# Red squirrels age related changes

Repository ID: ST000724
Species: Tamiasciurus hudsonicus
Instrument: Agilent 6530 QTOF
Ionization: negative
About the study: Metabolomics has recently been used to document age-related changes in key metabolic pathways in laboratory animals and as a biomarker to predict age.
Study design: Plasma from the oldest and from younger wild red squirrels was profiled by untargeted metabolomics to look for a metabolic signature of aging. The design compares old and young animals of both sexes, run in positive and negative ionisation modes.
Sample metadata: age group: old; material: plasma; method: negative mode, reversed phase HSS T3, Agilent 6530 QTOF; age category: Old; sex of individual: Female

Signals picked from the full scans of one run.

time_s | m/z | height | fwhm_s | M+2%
1366 | 440.079 | 4.3e3 | 2 | -
1366 | 790.518 | 3.8e3 | 3 | -
1366 | 134.892 | 3.7e3 | 4 | -
1366 | 442.072 | 3.6e3 | 2 | -
1366 | 591.457 | 3.6e3 | 10 | -
1366 | 640.406 | 3.2e3 | 4 | -
1366 | 658.394 | 3.1e3 | 6 | -
1366 | 725.566 | 3.0e3 | 4 | -
1366 | 442.156 | 2.9e3 | 3 | -
1366 | 659.406 | 2.6e3 | 4 | -
1366 | 491.346 | 2.5e3 | 5 | -
1366 | 935.627 | 2.3e3 | 3 | -
1366 | 628.515 | 2.3e3 | 3 | -
1366 | 456.143 | 2.3e3 | 4 | -
1366 | 421.329 | 2.3e3 | 4 | -
1366 | 449.324 | 2.1e3 | 4 | -
1366 | 587.427 | 2.1e3 | 8 | -
1366 | 764.507 | 2.1e3 | 2 | -
1366 | 786.487 | 2.1e3 | 4 | -
1366 | 641.419 | 2.0e3 | 6 | -
1366 | 963.625 | 1.8e3 | 5 | -
1366 | 215.033 | 1.7e3 | 2 | -
1366 | 153.868 | 1.7e3 | 2 | -
1366 | 869.525 | 1.6e3 | 24 | -
1366 | 840.500 | 1.6e3 | 11 | -
1366 | 98.939 | 1.6e3 | 5 | -
1366 | 597.158 | 1.6e3 | 4 | -
1366 | 731.440 | 1.6e3 | 4 | -
1366 | 742.439 | 1.5e3 | 5 | -
1366 | 425.325 | 1.5e3 | 5 | -
1366 | 427.333 | 1.5e3 | 4 | -
1366 | 700.407 | 7.7e3 | 5 | -
1366 | 883.675 | 6.4e3 | 4 | -
1366 | 443.304 | 5.1e3 | 4 | -
1366 | 877.654 | 4.2e3 | 3 | -
1366 | 584.352 | 3.1e3 | 3 | -
1366 | 689.440 | 2.6e3 | 3 | -
1366 | 951.623 | 2.6e3 | 3 | -
1366 | 676.408 | 2.4e3 | 5 | -
1366 | 726.456 | 2.3e3 | 6 | -
1366 | 639.418 | 2.2e3 | 5 | -
1366 | 976.680 | 2.0e3 | 3 | -
1366 | 820.381 | 1.8e3 | 4 | -
1366 | 716.431 | 1.7e3 | 4 | -
1366 | 313.241 | 1.6e3 | 5 | -
1366 | 586.355 | 1.6e3 | 3 | -
1366 | 953.563 | 1.5e3 | 3 | -
1367 | 694.428 | 5.2e3 | 4 | -
1367 | 684.421 | 3.5e3 | 5 | -
1367 | 732.439 | 3.1e3 | 6 | -
1367 | 730.428 | 2.8e3 | 3 | -
1367 | 678.419 | 2.6e3 | 6 | -
1367 | 866.526 | 2.6e3 | 4 | -
1367 | 746.440 | 2.4e3 | 6 | 88
1367 | 639.429 | 2.4e3 | 5 | -
1367 | 990.685 | 2.4e3 | 5 | -
1367 | 832.501 | 1.7e3 | 5 | -
1367 | 580.366 | 1.8e3 | 3 | -
1367 | 696.432 | 1.7e3 | 3 | -
1367 | 707.449 | 1.5e3 | 5 | -
1368 | 943.708 | 2.6e3 | 3 | -
1368 | 653.387 | 2.1e3 | 3 | -
1368 | 394.183 | 2.0e3 | 6 | -
1368 | 780.468 | 1.6e3 | 7 | -
1368 | 824.483 | 1.5e3 | 4 | -
1368 | 569.446 | 3.7e3 | 3 | -
1368 | 816.596 | 3.1e3 | 3 | -
1368 | 709.464 | 2.9e3 | 6 | -
1368 | 699.451 | 2.8e3 | 5 | -
1368 | 409.188 | 2.7e3 | 5 | -
1368 | 693.424 | 2.0e3 | 5 | -
1369 | 541.458 | 9.2e3 | 3 | -
1369 | 708.429 | 5.2e3 | 6 | -
1369 | 839.683 | 4.9e3 | 3 | -
1369 | 876.551 | 4.4e3 | 7 | -
1369 | 627.405 | 3.6e3 | 3 | -
1369 | 674.421 | 3.4e3 | 5 | -
1369 | 856.524 | 2.6e3 | 3 | -
1369 | 917.562 | 2.6e3 | 3 | -
1369 | 730.439 | 2.4e3 | 5 | -
1369 | 630.393 | 1.9e3 | 5 | -
1369 | 355.320 | 1.8e3 | 3 | -
1369 | 716.445 | 1.5e3 | 3 | -
1369 | 369.305 | 5.2e3 | 3 | -
1369 | 427.165 | 4.3e3 | 5 | -
1369 | 740.476 | 4.1e3 | 4 | -
1369 | 860.513 | 3.0e3 | 7 | -
1369 | 788.501 | 2.1e3 | 14 | -
1369 | 604.366 | 1.5e3 | 3 | -
1370 | 552.368 | 5.2e3 | 3 | -
1370 | 696.417 | 3.1e3 | 3 | -
1370 | 914.541 | 2.8e3 | 7 | -
1370 | 924.547 | 2.6e3 | 4 | -
1370 | 429.166 | 2.1e3 | 3 | -
1370 | 532.307 | 2.1e3 | 3 | -
1370 | 736.434 | 2.0e3 | 8 | -
1370 | 879.565 | 1.8e3 | 3 | -
1370 | 909.556 | 1.7e3 | 4 | -
1370 | 794.489 | 1.6e3 | 4 | -
1370 | 930.547 | 1.6e3 | 4 | -
